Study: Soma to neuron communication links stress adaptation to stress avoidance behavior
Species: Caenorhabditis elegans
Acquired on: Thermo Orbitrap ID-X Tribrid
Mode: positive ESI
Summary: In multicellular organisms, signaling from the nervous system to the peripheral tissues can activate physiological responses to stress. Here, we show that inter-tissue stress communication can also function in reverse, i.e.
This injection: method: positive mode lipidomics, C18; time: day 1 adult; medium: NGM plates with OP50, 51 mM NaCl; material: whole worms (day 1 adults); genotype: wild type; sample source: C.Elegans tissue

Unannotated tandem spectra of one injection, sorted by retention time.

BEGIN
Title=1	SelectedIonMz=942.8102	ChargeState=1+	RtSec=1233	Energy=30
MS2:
102.127; 100
103.131; 4
104.857; 2
122.144; 2
315.140; 2
338.048; 2
389.817; 2
603.550; 3
END

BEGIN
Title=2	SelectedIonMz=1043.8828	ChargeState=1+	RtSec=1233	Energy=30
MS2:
169.003; 95
255.022; 89
510.687; 88
621.690; 85
639.797; 100
860.726; 93
END

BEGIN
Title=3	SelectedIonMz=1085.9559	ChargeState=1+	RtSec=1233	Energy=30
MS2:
236.968; 44
312.949; 43
320.223; 47
370.960; 47
591.573; 100
1036.807; 48
END

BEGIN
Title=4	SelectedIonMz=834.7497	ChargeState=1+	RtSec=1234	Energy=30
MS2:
88.112; 97
100.702; 63
174.777; 63
352.486; 64
564.509; 100
END

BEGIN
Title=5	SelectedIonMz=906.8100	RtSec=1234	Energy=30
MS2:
95.085; 98
97.101; 32
102.128; 58
109.101; 63
121.102; 46
123.117; 33
131.086; 30
133.101; 44
135.117; 37
149.132; 44
151.149; 31
168.218; 31
287.236; 50
400.046; 31
498.383; 27
575.499; 36
587.506; 34
591.540; 100
602.518; 32
607.532; 28
619.526; 35
624.508; 38
688.329; 29
END

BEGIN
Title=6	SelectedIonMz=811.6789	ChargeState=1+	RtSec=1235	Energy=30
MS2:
112.053; 6
184.074; 6
432.185; 5
811.676; 100
END

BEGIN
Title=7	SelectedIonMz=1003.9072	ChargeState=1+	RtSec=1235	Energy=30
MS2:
146.462; 100
179.616; 85
195.099; 90
282.190; 95
854.947; 97
END

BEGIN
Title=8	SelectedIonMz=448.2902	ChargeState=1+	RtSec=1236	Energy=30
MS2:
59.008; 10
60.033; 10
88.112; 100
102.128; 32
END

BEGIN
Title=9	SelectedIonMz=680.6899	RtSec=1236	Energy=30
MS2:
88.112; 100
151.111; 66
495.268; 63
587.346; 68
END

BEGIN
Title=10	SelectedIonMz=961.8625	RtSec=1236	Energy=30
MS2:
109.101; 53
121.101; 75
131.085; 55
147.117; 46
167.127; 42
175.148; 56
590.522; 100
640.538; 96
676.601; 78
END

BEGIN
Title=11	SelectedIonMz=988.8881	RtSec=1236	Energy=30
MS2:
114.085; 88
163.152; 100
171.107; 80
211.209; 80
259.028; 93
379.360; 87
END

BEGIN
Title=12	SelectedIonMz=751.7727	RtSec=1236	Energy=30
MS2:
88.112; 100
89.116; 14
153.159; 5
167.064; 6
177.890; 6
182.021; 5
234.935; 5
END

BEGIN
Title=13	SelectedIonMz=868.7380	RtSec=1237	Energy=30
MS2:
95.085; 78
97.101; 26
109.102; 24
119.086; 26
121.101; 22
131.086; 25
162.036; 23
175.148; 30
255.838; 21
287.237; 75
325.276; 40
386.848; 21
549.488; 29
564.506; 27
625.525; 23
674.745; 25
868.743; 100
END

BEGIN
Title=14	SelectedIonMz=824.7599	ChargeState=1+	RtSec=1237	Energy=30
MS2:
95.086; 51
172.178; 48
358.838; 45
525.478; 53
526.473; 57
563.494; 100
564.501; 97
END

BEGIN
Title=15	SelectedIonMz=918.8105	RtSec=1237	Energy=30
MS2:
99.020; 2
102.127; 100
103.131; 17
104.135; 3
121.101; 4
447.263; 3
589.519; 3
603.537; 7
617.556; 4
728.439; 3
END

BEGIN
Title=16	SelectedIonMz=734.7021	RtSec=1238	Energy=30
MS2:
84.010; 50
88.112; 100
118.945; 57
123.795; 56
126.553; 57
345.475; 54
END

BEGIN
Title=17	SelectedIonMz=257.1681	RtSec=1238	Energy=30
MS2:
51.598; 12
73.697; 14
97.522; 12
149.422; 12
154.704; 15
175.091; 15
257.167; 100
END

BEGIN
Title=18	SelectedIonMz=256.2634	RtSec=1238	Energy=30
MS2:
56.989; 13
67.013; 13
256.263; 100
END

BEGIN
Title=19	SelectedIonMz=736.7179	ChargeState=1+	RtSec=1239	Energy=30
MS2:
82.083; 79
83.495; 71
88.112; 100
91.747; 65
126.555; 74
145.435; 84
END

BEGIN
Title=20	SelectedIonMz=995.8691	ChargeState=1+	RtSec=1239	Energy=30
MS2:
108.971; 81
313.936; 95
315.804; 72
441.308; 77
494.717; 74
717.763; 100
END

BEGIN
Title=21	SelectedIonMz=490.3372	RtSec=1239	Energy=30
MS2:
62.699; 14
74.096; 13
88.112; 100
102.127; 40
134.742; 17
135.222; 14
204.536; 15
END

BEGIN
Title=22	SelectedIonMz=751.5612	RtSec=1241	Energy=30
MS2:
88.112; 100
89.115; 7
345.275; 6
483.499; 5
END

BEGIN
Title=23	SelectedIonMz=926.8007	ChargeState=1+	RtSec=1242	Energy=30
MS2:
97.101; 37
98.104; 44
105.070; 44
109.101; 83
119.085; 33
131.086; 52
145.101; 43
340.293; 49
341.293; 50
442.424; 36
519.018; 36
605.539; 94
606.547; 100
607.544; 43
645.498; 38
915.020; 39
END

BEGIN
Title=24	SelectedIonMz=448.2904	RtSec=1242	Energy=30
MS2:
62.440; 11
88.112; 100
97.615; 11
102.128; 38
224.071; 10
END

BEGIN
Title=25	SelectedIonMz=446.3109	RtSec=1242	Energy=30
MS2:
54.768; 11
69.052; 11
88.112; 100
90.682; 12
95.300; 12
102.128; 40
END

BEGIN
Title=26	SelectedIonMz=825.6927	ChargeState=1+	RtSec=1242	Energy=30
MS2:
115.090; 3
137.168; 3
176.949; 3
184.072; 3
281.799; 4
521.459; 4
535.471; 4
549.490; 4
557.454; 6
571.472; 4
583.469; 4
649.057; 3
665.041; 3
670.937; 3
825.694; 100
END

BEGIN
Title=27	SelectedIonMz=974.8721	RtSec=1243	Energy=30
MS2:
102.128; 100
109.101; 49
133.101; 51
155.835; 53
171.978; 46
357.974; 47
653.548; 86
655.561; 55
675.591; 52
789.669; 59
END

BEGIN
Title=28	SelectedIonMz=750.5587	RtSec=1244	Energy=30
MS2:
88.112; 100
97.102; 5
314.175; 3
486.139; 3
END

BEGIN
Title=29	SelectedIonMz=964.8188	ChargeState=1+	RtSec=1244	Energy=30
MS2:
215.493; 98
258.346; 99
289.079; 98
504.675; 92
568.649; 100
END

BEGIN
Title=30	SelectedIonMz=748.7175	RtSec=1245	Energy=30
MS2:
85.101; 68
88.112; 69
111.117; 100
112.447; 56
END

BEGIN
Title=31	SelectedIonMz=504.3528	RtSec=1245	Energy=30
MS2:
57.914; 14
88.112; 100
102.128; 55
102.224; 15
END

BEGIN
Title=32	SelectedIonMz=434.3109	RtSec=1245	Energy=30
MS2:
88.112; 100
91.010; 20
102.127; 27
119.900; 18
END

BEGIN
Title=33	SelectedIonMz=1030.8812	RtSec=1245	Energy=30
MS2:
228.217; 93
443.306; 100
615.092; 96
END

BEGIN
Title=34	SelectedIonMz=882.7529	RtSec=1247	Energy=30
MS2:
95.085; 54
109.101; 44
119.086; 18
121.101; 43
135.117; 33
145.101; 28
149.132; 17
155.982; 14
163.150; 20
261.222; 37
262.225; 18
289.252; 21
584.214; 17
599.496; 39
600.508; 54
604.546; 27
882.760; 100
END

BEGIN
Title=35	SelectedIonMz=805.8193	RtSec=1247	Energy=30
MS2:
88.112; 59
95.086; 42
102.128; 100
184.074; 88
507.435; 32
521.457; 61
535.472; 48
547.473; 34
END

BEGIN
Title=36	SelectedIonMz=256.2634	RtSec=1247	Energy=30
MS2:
99.042; 12
183.812; 11
194.009; 15
256.263; 100
END

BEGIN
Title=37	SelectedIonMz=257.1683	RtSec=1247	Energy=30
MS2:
52.467; 13
55.296; 12
83.394; 12
109.228; 11
116.024; 13
139.109; 13
237.713; 13
257.168; 100
END

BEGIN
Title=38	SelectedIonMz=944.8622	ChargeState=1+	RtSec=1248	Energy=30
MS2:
102.127; 100
103.130; 18
110.022; 2
335.363; 2
END

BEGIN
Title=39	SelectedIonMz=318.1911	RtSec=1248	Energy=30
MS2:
65.896; 96
164.854; 100
238.026; 83
273.247; 94
305.906; 87
END

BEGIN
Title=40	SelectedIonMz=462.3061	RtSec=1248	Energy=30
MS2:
88.112; 100
102.128; 51
332.667; 18
458.888; 18
END

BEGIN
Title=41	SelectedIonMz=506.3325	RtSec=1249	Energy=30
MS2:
88.112; 100
101.043; 21
102.127; 48
124.967; 19
END

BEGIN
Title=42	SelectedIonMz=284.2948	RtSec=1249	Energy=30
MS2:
79.571; 18
84.462; 21
89.118; 20
102.580; 22
120.651; 20
122.502; 20
134.015; 23
284.294; 100
END

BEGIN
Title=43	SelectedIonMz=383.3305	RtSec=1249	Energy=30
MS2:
52.016; 19
70.011; 20
167.997; 18
383.331; 100
END

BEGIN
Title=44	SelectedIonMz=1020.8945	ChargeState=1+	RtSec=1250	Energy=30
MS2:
127.372; 78
133.173; 86
151.431; 77
161.527; 97
883.106; 100
END

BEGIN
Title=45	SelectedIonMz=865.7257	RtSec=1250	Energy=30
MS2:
97.102; 5
104.878; 4
134.165; 4
442.302; 4
561.500; 6
565.505; 7
566.506; 5
583.469; 9
604.530; 6
623.504; 6
737.348; 4
865.724; 100
END

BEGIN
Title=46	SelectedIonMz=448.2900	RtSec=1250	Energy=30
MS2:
88.112; 100
102.127; 16
127.935; 14
376.845; 16
END

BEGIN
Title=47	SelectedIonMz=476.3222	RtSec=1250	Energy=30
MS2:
88.112; 100
102.128; 77
102.963; 14
END

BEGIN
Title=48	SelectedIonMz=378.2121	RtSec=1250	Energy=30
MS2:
52.590; 43
80.809; 51
88.112; 100
93.738; 42
END

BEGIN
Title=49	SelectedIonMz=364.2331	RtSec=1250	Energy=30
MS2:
59.257; 100
281.141; 84
END

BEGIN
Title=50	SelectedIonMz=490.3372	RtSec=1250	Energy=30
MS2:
60.135; 18
80.385; 17
87.316; 20
88.112; 100
102.128; 58
162.561; 21
165.618; 15
173.367; 18
END

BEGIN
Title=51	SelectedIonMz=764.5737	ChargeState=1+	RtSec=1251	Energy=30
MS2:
88.112; 4
102.127; 100
110.989; 3
140.975; 3
509.499; 3
END
